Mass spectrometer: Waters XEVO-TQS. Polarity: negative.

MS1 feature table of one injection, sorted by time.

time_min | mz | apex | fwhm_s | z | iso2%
6.72 | 256.014 | 1.8e6 | 16 | - | -
6.72 | 232.647 | 1.8e6 | 16 | - | -
6.72 | 96.921 | 8.6e5 | 16 | - | -
6.72 | 179.639 | 7.8e5 | 21 | - | -
6.72 | 220.740 | 6.8e5 | 42 | - | -
6.76 | 157.039 | 1.3e6 | 16 | - | -
6.81 | 146.859 | 1.8e6 | 24 | - | -
6.81 | 116.576 | 1.7e6 | 34 | - | -
6.81 | 146.603 | 1.5e6 | 34 | - | -
6.81 | 146.539 | 1.4e6 | 26 | - | -
6.81 | 477.763 | 1.4e6 | 21 | - | -
6.81 | 147.179 | 1.4e6 | 24 | - | -
6.81 | 216.322 | 9.4e5 | 16 | - | -
6.81 | 499.143 | 9.3e5 | 16 | - | -
6.85 | 165.746 | 2.1e6 | 58 | - | -
6.85 | 194.748 | 1.7e6 | 18 | - | -
6.85 | 166.258 | 1.4e6 | 53 | - | -
6.85 | 399.091 | 1.2e6 | 24 | - | -
6.85 | 194.619 | 1.0e6 | 47 | - | -
6.85 | 269.010 | 9.0e5 | 29 | - | -
6.85 | 155.246 | 8.9e5 | 16 | - | -
6.85 | 399.155 | 8.6e5 | 26 | - | -
6.90 | 217.859 | 1.1e6 | 32 | - | -
6.90 | 477.699 | 1.1e6 | 18 | - | -
6.90 | 265.041 | 1.0e6 | 34 | - | -
6.90 | 158.832 | 1.0e6 | 18 | - | -
6.90 | 451.326 | 8.7e5 | 32 | - | -
6.90 | 227.142 | 8.1e5 | 21 | - | -
6.94 | 200.829 | 1.2e6 | 34 | - | -
6.94 | 95.320 | 1.0e6 | 45 | - | -
6.94 | 268.818 | 9.5e5 | 18 | - | -
6.94 | 257.103 | 7.4e5 | 21 | - | -
6.98 | 175.029 | 1.7e6 | 40 | - | -
6.98 | 128.037 | 9.6e5 | 37 | - | -
7.03 | 196.860 | 1.9e6 | 21 | - | -
7.03 | 195.004 | 1.4e6 | 29 | - | -
7.03 | 76.689 | 1.3e6 | 24 | - | -
7.03 | 220.996 | 1.3e6 | 24 | - | -
7.03 | 477.635 | 1.2e6 | 26 | - | -
7.03 | 208.960 | 1.2e6 | 26 | - | -
7.03 | 59.979 | 1.0e6 | 18 | - | -
7.03 | 180.087 | 8.7e5 | 29 | - | -
7.07 | 211.265 | 1.7e6 | 18 | - | -
7.07 | 165.874 | 1.2e6 | 29 | - | -
7.07 | 116.512 | 1.2e6 | 61 | - | -
7.07 | 124.003 | 9.5e5 | 24 | - | -
7.12 | 137.192 | 2.2e6 | 11 | - | -
7.12 | 398.771 | 1.4e6 | 26 | - | -
7.12 | 253.069 | 1.3e6 | 24 | - | -
7.12 | 141.353 | 1.0e6 | 21 | - | -
7.12 | 123.811 | 8.7e5 | 32 | - | -
7.12 | 165.618 | 7.2e5 | 18 | - | -
7.16 | 134.951 | 1.1e6 | 18 | - | -
7.16 | 309.085 | 1.0e6 | 21 | - | -
7.16 | 175.221 | 9.5e5 | 24 | - | -
7.16 | 313.694 | 9.3e5 | 26 | - | -
7.20 | 165.938 | 1.9e6 | 21 | - | -
7.20 | 136.808 | 1.5e6 | 37 | - | -
7.20 | 208.832 | 1.3e6 | 47 | - | -
7.20 | 136.744 | 1.2e6 | 87 | - | -
7.20 | 166.066 | 1.1e6 | 26 | - | -
7.20 | 76.945 | 7.9e5 | 29 | - | -
7.25 | 166.002 | 1.1e6 | 40 | - | -
7.25 | 499.015 | 9.2e5 | 32 | - | -
7.29 | 210.561 | 1.8e6 | 24 | - | -
7.33 | 117.153 | 1.9e6 | 53 | - | -
7.33 | 283.670 | 1.8e6 | 21 | - | -
7.33 | 211.329 | 1.6e6 | 42 | - | -
7.33 | 498.823 | 1.1e6 | 16 | - | -
7.33 | 60.171 | 9.7e5 | 13 | - | -
7.33 | 256.462 | 8.0e5 | 26 | - | -
7.38 | 196.668 | 1.6e6 | 50 | - | -
7.38 | 499.143 | 8.6e5 | 24 | - | -
7.42 | 498.951 | 1.4e6 | 34 | - | -
7.47 | 478.531 | 2.0e6 | 24 | - | -
7.47 | 248.972 | 1.3e6 | 13 | - | -
7.51 | 292.825 | 1.7e6 | 24 | - | -
7.51 | 165.874 | 1.4e6 | 55 | - | -
7.51 | 194.427 | 9.3e5 | 34 | - | -
7.55 | 154.542 | 1.5e6 | 40 | - | -
7.55 | 127.909 | 1.4e6 | 42 | - | -
7.55 | 94.424 | 1.3e6 | 29 | - | -
7.55 | 123.875 | 1.2e6 | 45 | - | -
7.55 | 256.334 | 1.0e6 | 26 | - | -
7.60 | 165.810 | 1.6e6 | 24 | - | -
7.60 | 59.979 | 1.4e6 | 29 | - | -
7.60 | 120.482 | 1.2e6 | 29 | - | -
7.60 | 256.590 | 8.5e5 | 26 | - | -
7.64 | 119.265 | 1.9e6 | 24 | - | -
7.64 | 166.130 | 1.5e6 | 42 | - | -
7.64 | 146.795 | 1.1e6 | 11 | - | -
7.64 | 450.814 | 1.1e6 | 26 | - | -
7.69 | 286.871 | 1.3e6 | 32 | - | -
7.69 | 165.618 | 1.0e6 | 24 | - | -
7.73 | 283.990 | 1.4e6 | 50 | - | -
7.73 | 196.540 | 1.2e6 | 55 | - | -
7.73 | 174.581 | 1.0e6 | 24 | - | -
7.77 | 127.781 | 1.6e6 | 32 | - | -
7.77 | 77.009 | 1.4e6 | 18 | - | -
7.77 | 137.192 | 1.2e6 | 29 | - | -
7.77 | 173.364 | 1.2e6 | 34 | - | -
7.82 | 477.827 | 1.3e6 | 71 | - | -
7.82 | 199.037 | 7.0e5 | 21 | - | -
7.86 | 150.573 | 1.3e6 | 29 | - | -
7.91 | 133.094 | 1.9e6 | 42 | - | -
7.91 | 116.769 | 1.8e6 | 134 | - | -
7.91 | 128.101 | 1.2e6 | 16 | - | -
7.95 | 309.213 | 2.1e6 | 21 | - | -
7.95 | 132.646 | 2.1e6 | 18 | - | -
7.95 | 194.363 | 2.0e6 | 63 | - | -
7.95 | 132.838 | 1.9e6 | 47 | - | -
7.95 | 288.664 | 1.9e6 | 24 | - | -
7.95 | 288.728 | 1.7e6 | 69 | - | -
7.95 | 133.030 | 1.7e6 | 29 | - | -
7.95 | 478.403 | 1.7e6 | 24 | - | -
7.95 | 293.145 | 1.4e6 | 53 | - | -
7.95 | 132.582 | 1.3e6 | 24 | - | -
7.95 | 133.287 | 1.2e6 | 29 | - | -
7.99 | 233.224 | 2.2e6 | 63 | - | -
7.99 | 265.425 | 2.1e6 | 29 | - | -
7.99 | 232.519 | 2.0e6 | 50 | - | -
7.99 | 288.599 | 2.0e6 | 18 | - | -
7.99 | 240.714 | 2.0e6 | 26 | - | -
7.99 | 132.774 | 1.7e6 | 34 | - | -
7.99 | 293.337 | 1.6e6 | 34 | - | -
7.99 | 314.078 | 1.5e6 | 18 | - | -
7.99 | 185.016 | 1.5e6 | 34 | - | -
7.99 | 236.681 | 1.1e6 | 24 | - | -
7.99 | 132.902 | 1.1e6 | 32 | - | -
7.99 | 265.553 | 1.1e6 | 21 | - | -
7.99 | 399.091 | 1.0e6 | 18 | - | -
8.04 | 116.833 | 2.1e6 | 82 | - | -
8.04 | 133.158 | 1.7e6 | 26 | - | -
8.04 | 190.970 | 1.6e6 | 16 | - | -
8.04 | 127.845 | 1.5e6 | 58 | - | -
8.04 | 288.471 | 1.4e6 | 61 | - | -
8.08 | 95.320 | 2.2e6 | 24 | - | -
8.08 | 288.535 | 1.9e6 | 18 | - | -
8.08 | 288.792 | 1.5e6 | 21 | - | -
8.08 | 117.153 | 1.1e6 | 24 | - | -
8.13 | 292.889 | 2.1e6 | 79 | - | -
8.13 | 137.064 | 1.5e6 | 58 | - | -
8.13 | 286.871 | 1.5e6 | 13 | - | -
8.13 | 140.649 | 1.4e6 | 18 | - | -
8.13 | 184.760 | 7.5e5 | 16 | - | -
8.17 | 293.273 | 1.4e6 | 53 | - | -
8.17 | 289.176 | 1.3e6 | 26 | - | -
8.17 | 268.754 | 1.1e6 | 42 | - | -
8.21 | 251.149 | 1.8e6 | 29 | - | -
8.21 | 233.288 | 1.8e6 | 21 | - | -
8.21 | 133.223 | 1.6e6 | 50 | - | -
8.21 | 128.293 | 8.3e5 | 53 | - | -
8.26 | 137.192 | 1.3e6 | 37 | - | -
8.30 | 136.680 | 1.9e6 | 18 | - | -
8.30 | 195.196 | 1.8e6 | 87 | - | -
8.30 | 140.969 | 1.4e6 | 29 | - | -
8.30 | 132.710 | 1.4e6 | 63 | - | -
8.30 | 76.625 | 1.3e6 | 18 | - | -
8.30 | 292.633 | 1.2e6 | 40 | - | -
8.30 | 478.723 | 9.3e5 | 21 | - | -
8.30 | 150.829 | 8.5e5 | 18 | - | -
8.30 | 213.057 | 8.2e5 | 18 | - | -
8.34 | 174.773 | 2.0e6 | 84 | - | -
8.34 | 174.645 | 1.9e6 | 11 | - | -
8.34 | 78.546 | 1.7e6 | 24 | - | -
8.34 | 78.738 | 1.1e6 | 40 | - | -
8.34 | 77.137 | 9.9e5 | 18 | - | -
8.39 | 449.917 | 1.8e6 | 26 | - | -
8.39 | 196.540 | 1.6e6 | 26 | - | -
8.39 | 78.610 | 1.3e6 | 47 | - | -
8.39 | 128.037 | 1.3e6 | 53 | - | -
8.43 | 293.209 | 2.2e6 | 61 | - | -
8.43 | 224.901 | 1.4e6 | 26 | - | -
8.43 | 272.531 | 1.4e6 | 26 | - | -
8.48 | 76.689 | 1.7e6 | 45 | - | -
8.48 | 211.393 | 1.5e6 | 21 | - | -
8.48 | 288.535 | 1.3e6 | 21 | - | -
8.52 | 197.244 | 2.0e6 | 74 | - | -
8.52 | 250.829 | 1.8e6 | 55 | - | -
8.52 | 132.966 | 1.8e6 | 58 | - | -
8.52 | 234.952 | 1.3e6 | 21 | - | -
8.52 | 78.866 | 1.3e6 | 21 | - | -
8.52 | 253.261 | 1.3e6 | 13 | - | -
8.56 | 132.838 | 2.2e6 | 18 | - | -
8.56 | 286.679 | 2.0e6 | 45 | - | -
8.56 | 141.161 | 2.0e6 | 40 | - | -
8.56 | 115.104 | 1.9e6 | 24 | - | -
8.56 | 286.615 | 1.8e6 | 47 | - | -
8.56 | 250.893 | 1.7e6 | 29 | - | -
8.56 | 292.825 | 1.6e6 | 29 | - | -
8.56 | 208.640 | 1.5e6 | 42 | - | -
8.56 | 128.101 | 1.4e6 | 29 | - | -
8.56 | 155.310 | 1.2e6 | 24 | - | -
8.56 | 76.945 | 1.1e6 | 47 | - | -
8.61 | 127.973 | 2.1e6 | 71 | - | -
8.61 | 286.551 | 2.1e6 | 71 | - | -
8.61 | 117.089 | 2.0e6 | 66 | - | -
8.61 | 117.025 | 1.9e6 | 21 | - | -
8.61 | 128.229 | 1.9e6 | 21 | - | -
8.61 | 256.526 | 1.8e6 | 18 | - | -
8.61 | 198.973 | 1.4e6 | 32 | - | -
8.61 | 191.226 | 1.3e6 | 55 | - | -
8.61 | 118.561 | 1.1e6 | 53 | - | -
8.61 | 215.042 | 8.7e5 | 24 | - | -
8.65 | 256.847 | 1.7e6 | 24 | - | -
8.65 | 288.664 | 1.3e6 | 18 | - | -
8.65 | 292.505 | 1.2e6 | 29 | - | -
8.65 | 253.133 | 1.1e6 | 34 | - | -
8.65 | 288.343 | 9.6e5 | 18 | - | -
8.70 | 196.604 | 2.0e6 | 55 | - | -
8.70 | 141.225 | 1.5e6 | 26 | - | -
8.70 | 292.441 | 1.3e6 | 53 | - | -
8.70 | 273.043 | 1.2e6 | 18 | - | -
8.70 | 96.857 | 1.1e6 | 26 | - | -
8.74 | 174.517 | 1.9e6 | 16 | - | -
8.74 | 127.909 | 1.3e6 | 37 | - | -
8.74 | 336.804 | 1.2e6 | 18 | - | -
8.74 | 308.893 | 9.4e5 | 16 | - | -
8.78 | 208.768 | 1.8e6 | 58 | - | -
8.78 | 265.425 | 1.4e6 | 40 | - | -
8.78 | 137.000 | 1.3e6 | 105 | - | -
8.83 | 210.753 | 2.0e6 | 61 | - | -
8.83 | 208.896 | 2.0e6 | 69 | - | -
8.83 | 154.478 | 1.9e6 | 142 | - | -
8.83 | 174.709 | 1.6e6 | 42 | - | -
8.83 | 190.778 | 1.6e6 | 29 | - | -
8.83 | 190.906 | 1.5e6 | 50 | - | -
8.83 | 164.401 | 1.5e6 | 18 | - | -
8.83 | 264.593 | 1.5e6 | 66 | - | -
8.83 | 190.650 | 1.4e6 | 29 | - | -
8.83 | 110.942 | 1.0e6 | 16 | - | -
8.87 | 120.610 | 1.9e6 | 21 | - | -
8.87 | 287.127 | 1.9e6 | 61 | - | -
8.87 | 286.999 | 1.8e6 | 58 | - | -
8.87 | 209.152 | 1.7e6 | 82 | - | -
8.87 | 287.063 | 1.7e6 | 45 | - | -
8.87 | 250.701 | 1.6e6 | 40 | - | -
8.87 | 286.423 | 1.6e6 | 58 | - | -
8.87 | 250.957 | 1.3e6 | 40 | - | -
8.87 | 293.401 | 1.2e6 | 18 | - | -
8.87 | 313.758 | 1.2e6 | 18 | - | -
8.87 | 78.994 | 1.2e6 | 18 | - | -
8.87 | 450.494 | 1.1e6 | 24 | - | -
8.87 | 127.717 | 1.1e6 | 47 | - | -
8.87 | 136.744 | 1.1e6 | 26 | - | -
8.87 | 114.464 | 9.9e5 | 21 | - | -
8.92 | 217.283 | 1.7e6 | 26 | - | -
8.92 | 250.637 | 1.6e6 | 40 | - | -
8.92 | 292.697 | 1.6e6 | 55 | - | -
8.92 | 210.561 | 1.5e6 | 47 | - | -
8.92 | 190.842 | 1.4e6 | 37 | - | -
8.92 | 191.290 | 1.4e6 | 21 | - | -
8.92 | 194.363 | 1.3e6 | 40 | - | -
8.92 | 273.107 | 9.7e5 | 18 | - | -
8.96 | 288.792 | 1.7e6 | 29 | - | -
8.96 | 79.186 | 1.5e6 | 24 | - | -
8.96 | 174.837 | 1.4e6 | 32 | - | -
8.96 | 294.809 | 1.1e6 | 32 | - | -
8.96 | 208.384 | 8.2e5 | 34 | - | -
9.00 | 137.128 | 1.7e6 | 116 | - | -
9.00 | 114.528 | 1.4e6 | 21 | - | -
9.00 | 96.729 | 1.4e6 | 42 | - | -
9.00 | 268.946 | 1.3e6 | 24 | - | -
9.00 | 294.937 | 1.1e6 | 21 | - | -
9.00 | 114.720 | 1.0e6 | 21 | - | -
9.00 | 97.113 | 9.8e5 | 29 | - | -
9.00 | 198.909 | 9.2e5 | 18 | - | -
9.00 | 250.509 | 7.3e5 | 29 | - | -
9.05 | 232.391 | 2.1e6 | 40 | - | -
9.05 | 210.625 | 1.9e6 | 29 | - | -
9.05 | 250.445 | 1.5e6 | 18 | - | -
9.05 | 114.912 | 1.2e6 | 26 | - | -
9.05 | 96.793 | 1.1e6 | 24 | - | -
9.05 | 173.813 | 1.1e6 | 40 | - | -
9.05 | 283.606 | 9.4e5 | 13 | - | -
9.05 | 281.109 | 8.3e5 | 29 | - | -
9.09 | 128.165 | 2.2e6 | 71 | - | -
9.09 | 175.093 | 2.0e6 | 32 | - | -
9.09 | 155.246 | 1.9e6 | 21 | - | -
9.09 | 174.645 | 1.7e6 | 16 | - | -
9.09 | 255.630 | 1.7e6 | 16 | - | -
9.09 | 197.949 | 1.7e6 | 26 | - | -
9.09 | 288.599 | 1.5e6 | 45 | - | -
9.09 | 251.085 | 1.2e6 | 37 | - | -
9.09 | 165.426 | 1.2e6 | 26 | - | -
9.09 | 234.504 | 1.2e6 | 26 | - | -
9.09 | 251.021 | 1.1e6 | 21 | - | -
9.14 | 286.807 | 2.1e6 | 90 | - | -
9.14 | 197.308 | 1.5e6 | 103 | - | -
9.14 | 208.448 | 1.5e6 | 40 | - | -
9.14 | 194.299 | 1.1e6 | 34 | - | -
9.18 | 117.217 | 1.9e6 | 50 | - | -
9.18 | 264.529 | 1.2e6 | 21 | - | -
9.18 | 173.364 | 1.2e6 | 29 | - | -
9.18 | 252.813 | 1.0e6 | 13 | - | -
9.22 | 116.897 | 1.8e6 | 71 | - | -
9.22 | 233.288 | 1.7e6 | 32 | - | -
9.22 | 313.502 | 1.2e6 | 18 | - | -
9.22 | 141.225 | 1.1e6 | 34 | - | -
9.27 | 199.037 | 1.2e6 | 24 | - | -
9.31 | 116.640 | 1.4e6 | 29 | - | -
9.31 | 478.787 | 1.1e6 | 16 | - | -
9.31 | 216.963 | 1.0e6 | 18 | - | -
9.31 | 255.758 | 9.8e5 | 29 | - | -
9.31 | 116.448 | 8.5e5 | 16 | - | -
9.40 | 325.153 | 1.5e6 | 29 | - | -
9.40 | 156.719 | 1.2e6 | 32 | - | -
9.40 | 140.777 | 8.3e5 | 21 | - | -
9.40 | 220.676 | 7.5e5 | 21 | - | -
9.44 | 140.649 | 1.2e6 | 53 | - | -
9.44 | 499.207 | 9.2e5 | 21 | - | -
9.49 | 310.749 | 1.9e6 | 40 | - | -
9.49 | 140.969 | 1.9e6 | 71 | - | -
9.49 | 479.427 | 1.4e6 | 32 | - | -
9.49 | 498.503 | 1.3e6 | 26 | - | -
9.49 | 632.220 | 1.1e6 | 24 | - | -
9.49 | 420.727 | 1.0e6 | 24 | - | -
9.53 | 399.219 | 1.4e6 | 24 | - | -
9.53 | 115.168 | 1.3e6 | 24 | - | -
9.53 | 632.476 | 1.1e6 | 24 | - | -
9.53 | 227.014 | 8.6e5 | 16 | - | -
9.57 | 398.707 | 1.6e6 | 47 | - | -
9.57 | 479.811 | 1.2e6 | 13 | - | -
9.57 | 498.375 | 8.0e5 | 26 | - | -
9.66 | 398.835 | 1.4e6 | 32 | - | -
9.66 | 114.656 | 1.1e6 | 53 | - | -
9.71 | 284.438 | 1.5e6 | 24 | - | -
9.71 | 115.232 | 1.5e6 | 34 | - | -
9.75 | 498.823 | 1.4e6 | 16 | - | -
9.75 | 121.186 | 1.1e6 | 32 | - | -
9.79 | 498.887 | 2.1e6 | 29 | - | -
9.79 | 154.414 | 1.8e6 | 142 | - | -
9.79 | 398.643 | 1.5e6 | 21 | - | -
9.79 | 399.155 | 1.5e6 | 53 | - | -
9.79 | 180.343 | 1.4e6 | 18 | - | -
9.79 | 338.853 | 1.4e6 | 26 | - | -
9.79 | 479.491 | 1.3e6 | 18 | - | -
9.84 | 310.941 | 1.7e6 | 45 | - | -
9.84 | 311.390 | 1.6e6 | 40 | - | -
9.84 | 114.976 | 1.2e6 | 42 | - | -
9.88 | 253.197 | 1.7e6 | 32 | - | -
9.88 | 118.561 | 1.5e6 | 47 | - | -
9.88 | 140.905 | 1.5e6 | 29 | - | -
9.88 | 264.593 | 1.3e6 | 32 | - | -
9.88 | 136.040 | 1.1e6 | 26 | - | -
9.93 | 264.657 | 2.2e6 | 42 | - | -
9.93 | 311.198 | 1.8e6 | 42 | - | -
9.93 | 398.963 | 1.6e6 | 37 | - | -
9.93 | 421.304 | 1.5e6 | 42 | - | -
9.93 | 293.145 | 1.1e6 | 63 | - | -
9.97 | 311.262 | 2.0e6 | 58 | - | -
9.97 | 248.716 | 1.8e6 | 29 | - | -
9.97 | 632.092 | 1.5e6 | 13 | - | -
9.97 | 311.133 | 1.5e6 | 21 | - | -
9.97 | 281.173 | 1.3e6 | 21 | - | -
9.97 | 136.936 | 9.4e5 | 18 | - | -
10.01 | 632.668 | 1.1e6 | 34 | - | -
10.01 | 424.952 | 1.0e6 | 40 | - | -
10.10 | 256.526 | 1.9e6 | 32 | - | -
10.10 | 399.027 | 1.5e6 | 37 | - | -
10.10 | 498.439 | 1.4e6 | 53 | - | -
10.10 | 411.061 | 1.4e6 | 16 | - | -
10.10 | 118.497 | 1.2e6 | 42 | - | -
10.10 | 398.579 | 1.0e6 | 29 | - | -
10.10 | 249.036 | 1.0e6 | 34 | - | -
10.15 | 424.888 | 1.8e6 | 42 | - | -
10.15 | 575.892 | 1.2e6 | 18 | - | -
10.15 | 248.844 | 1.1e6 | 21 | - | -
10.19 | 119.329 | 2.1e6 | 76 | - | -
10.19 | 280.853 | 2.0e6 | 24 | - | -
10.19 | 284.566 | 1.2e6 | 29 | - | -
10.19 | 135.655 | 9.6e5 | 13 | - | -
10.23 | 293.273 | 2.0e6 | 32 | - | -
10.23 | 421.432 | 1.7e6 | 21 | - | -
10.23 | 114.528 | 1.5e6 | 26 | - | -
10.23 | 227.078 | 1.4e6 | 34 | - | -
10.23 | 425.272 | 1.4e6 | 37 | - | -
10.23 | 633.372 | 1.3e6 | 24 | - | -
10.23 | 452.734 | 1.3e6 | 16 | - | -
10.23 | 452.862 | 1.3e6 | 24 | - | -
10.28 | 114.912 | 2.1e6 | 26 | - | -
10.28 | 292.633 | 1.7e6 | 53 | - | -
10.28 | 425.016 | 1.6e6 | 61 | - | -
10.28 | 398.771 | 1.5e6 | 40 | - | -
10.28 | 339.237 | 1.4e6 | 21 | - | -
10.28 | 576.532 | 1.4e6 | 26 | - | -
10.28 | 631.900 | 1.3e6 | 24 | - | -
10.28 | 266.961 | 1.3e6 | 63 | - | -
10.28 | 338.853 | 1.2e6 | 13 | - | -
10.32 | 292.697 | 1.7e6 | 24 | - | -
10.32 | 310.813 | 1.4e6 | 79 | - | -
10.32 | 267.218 | 1.3e6 | 29 | - | -
10.32 | 425.464 | 1.0e6 | 21 | - | -
10.36 | 325.473 | 2.2e6 | 63 | - | -
10.36 | 241.098 | 2.0e6 | 24 | - | -
10.36 | 479.875 | 1.9e6 | 42 | - | -
10.36 | 226.950 | 1.5e6 | 26 | - | -
10.36 | 135.591 | 1.3e6 | 18 | - | -
10.36 | 240.842 | 8.6e5 | 32 | - | -
10.41 | 452.158 | 2.2e6 | 42 | - | -
